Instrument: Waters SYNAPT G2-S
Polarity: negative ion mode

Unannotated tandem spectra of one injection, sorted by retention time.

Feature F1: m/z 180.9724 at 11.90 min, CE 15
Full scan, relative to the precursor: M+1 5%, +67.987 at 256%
strong (>30%): 95.012 97.004

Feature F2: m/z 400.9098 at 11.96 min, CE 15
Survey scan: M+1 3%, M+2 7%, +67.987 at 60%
strong (>30%): 112.986 216.975 248.107
medium (5-30%): 92.912 151.008 190.064 207.021 230.087 235.059 265.028 271.162 273.074 279.028 290.227

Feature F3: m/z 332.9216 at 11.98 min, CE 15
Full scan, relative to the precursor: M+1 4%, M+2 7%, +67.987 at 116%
strong (>30%): 112.983 112.987 117.038 142.991 225.010 227.209 253.049 253.054 254.060 264.956
medium (5-30%): 185.061 203.058 207.836 258.128

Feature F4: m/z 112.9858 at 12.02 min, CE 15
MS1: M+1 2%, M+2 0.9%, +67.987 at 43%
strong (>30%): 99.926

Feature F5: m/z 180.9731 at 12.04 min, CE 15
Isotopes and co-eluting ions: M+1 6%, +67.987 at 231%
strong (>30%): 80.103 170.053

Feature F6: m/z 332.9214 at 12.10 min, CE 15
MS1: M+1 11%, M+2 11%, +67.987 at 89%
strong (>30%): 112.987 160.019 227.202 251.021 257.089 307.019
medium (5-30%): 83.932 134.002 161.047 166.993 167.050 253.050 263.092

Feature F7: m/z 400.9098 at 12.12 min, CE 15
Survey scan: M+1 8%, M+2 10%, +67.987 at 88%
strong (>30%): 112.985 218.004 234.981 235.059 318.173 331.952
medium (5-30%): 127.001 252.091 361.165

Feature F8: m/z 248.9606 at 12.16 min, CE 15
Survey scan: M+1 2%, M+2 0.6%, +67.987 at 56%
strong (>30%): 121.029 149.011 150.000 176.040 237.185 240.019

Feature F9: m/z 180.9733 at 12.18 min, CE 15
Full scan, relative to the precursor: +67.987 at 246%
strong (>30%): 116.996 119.051

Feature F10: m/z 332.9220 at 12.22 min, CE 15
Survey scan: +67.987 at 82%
strong (>30%): 89.022 166.990 253.052 265.049 313.253
medium (5-30%): 137.026 196.068 197.047 203.083 237.082 266.047 269.046 279.161 303.025

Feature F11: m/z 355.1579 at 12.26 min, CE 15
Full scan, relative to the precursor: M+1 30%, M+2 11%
strong (>30%): 116.929 117.089 311.168 355.163
medium (5-30%): 83.931 84.938 84.942 85.001 117.928 182.024 260.895 293.158 312.171 355.154

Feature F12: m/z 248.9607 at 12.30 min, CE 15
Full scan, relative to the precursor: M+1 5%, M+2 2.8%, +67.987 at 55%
strong (>30%): 88.960 100.005 103.940 116.026 117.927 153.024 191.069 203.889 205.110 223.099 231.166 234.113

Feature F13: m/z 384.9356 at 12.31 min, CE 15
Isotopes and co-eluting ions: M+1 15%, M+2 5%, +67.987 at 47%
strong (>30%): 180.040 205.050 205.091 248.111 317.173 317.178 340.202
medium (5-30%): 112.987 117.927 220.108 253.243 303.147 315.100 320.186

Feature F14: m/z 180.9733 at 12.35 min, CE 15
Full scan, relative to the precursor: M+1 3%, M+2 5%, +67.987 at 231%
strong (>30%): 79.960 84.298 119.049 162.907

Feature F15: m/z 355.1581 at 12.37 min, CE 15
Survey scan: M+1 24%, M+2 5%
strong (>30%): 99.926 100.934 116.929 204.079 205.158 293.153 355.159
medium (5-30%): 83.932 102.958 143.037 238.068 255.051 269.211 312.969

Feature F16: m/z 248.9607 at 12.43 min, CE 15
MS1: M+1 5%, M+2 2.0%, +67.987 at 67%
strong (>30%): 79.020 121.032 154.996 166.995 219.107 223.040
medium (5-30%): 121.026 181.024 189.120

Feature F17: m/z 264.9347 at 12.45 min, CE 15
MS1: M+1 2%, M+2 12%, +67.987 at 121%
strong (>30%): 99.926 134.894 153.129 170.003 171.983 181.018 219.136 223.132
medium (5-30%): 134.006 163.090 165.977 199.853

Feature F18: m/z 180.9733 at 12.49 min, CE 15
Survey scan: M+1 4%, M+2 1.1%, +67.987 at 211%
strong (>30%): 71.166 124.955 153.969

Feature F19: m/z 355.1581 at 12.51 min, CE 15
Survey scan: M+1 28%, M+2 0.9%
strong (>30%): 116.929 355.158
medium (5-30%): 99.924 117.929 118.928 150.991 181.035 211.101 281.160 285.078 311.168 312.163 315.023 337.144

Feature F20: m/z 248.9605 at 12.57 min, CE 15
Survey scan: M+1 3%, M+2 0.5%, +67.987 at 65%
strong (>30%): 100.935 112.983 116.049 142.029 163.028 164.033 165.102
medium (5-30%): 67.994 141.055 161.967 163.003 173.098 234.032 235.118

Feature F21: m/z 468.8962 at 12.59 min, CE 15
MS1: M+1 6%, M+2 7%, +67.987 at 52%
strong (>30%): 112.986
medium (5-30%): 151.003 180.977 191.997 317.174 324.152 453.114 457.250
weak (<5%): 153.132 167.001

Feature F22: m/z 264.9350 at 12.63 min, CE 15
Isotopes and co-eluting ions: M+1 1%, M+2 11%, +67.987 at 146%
strong (>30%): 82.030 96.960 109.065 134.007 145.028 165.978 166.957 166.985 187.058 223.102 224.014 226.099 240.063 252.047

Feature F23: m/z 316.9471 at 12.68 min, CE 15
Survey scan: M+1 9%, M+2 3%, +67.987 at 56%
strong (>30%): 111.046 118.044 133.065 138.033 162.070 180.977 181.061 205.049 205.083 215.071 233.084 233.092 234.091 303.087

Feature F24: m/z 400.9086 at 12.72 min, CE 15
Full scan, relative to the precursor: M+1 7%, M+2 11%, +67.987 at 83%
strong (>30%): 112.984 149.049 196.025 201.934 215.140 250.041 279.011 298.173 318.176 345.217
medium (5-30%): 112.989 289.181 386.016

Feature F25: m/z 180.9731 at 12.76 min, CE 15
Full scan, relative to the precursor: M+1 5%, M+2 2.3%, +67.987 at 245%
strong (>30%): 150.003 153.028

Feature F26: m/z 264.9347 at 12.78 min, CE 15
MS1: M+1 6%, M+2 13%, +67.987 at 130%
strong (>30%): 92.123 96.959 111.044 115.899 123.010 159.046 165.977 178.994 196.096 224.118 225.051 233.119 252.059
medium (5-30%): 99.925

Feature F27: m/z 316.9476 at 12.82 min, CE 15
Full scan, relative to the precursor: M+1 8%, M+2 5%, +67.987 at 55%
strong (>30%): 93.036 112.986 137.024 152.049 165.978 183.118 188.974 189.088 206.034 232.078 233.077 251.124 262.044 270.116

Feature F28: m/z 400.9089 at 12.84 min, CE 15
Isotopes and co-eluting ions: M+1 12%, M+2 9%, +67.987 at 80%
strong (>30%): 112.986
medium (5-30%): 124.005 127.926 170.932 177.016 222.008 234.056 248.051 248.202 279.256 283.097 299.047 305.110 326.189

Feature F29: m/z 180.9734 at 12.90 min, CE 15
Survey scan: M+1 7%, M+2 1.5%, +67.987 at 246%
strong (>30%): 111.008 121.007

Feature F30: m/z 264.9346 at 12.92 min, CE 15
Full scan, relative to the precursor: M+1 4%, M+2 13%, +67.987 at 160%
strong (>30%): 134.035 165.978 171.986 184.058 191.949 222.976 224.044 246.846 248.131 253.058
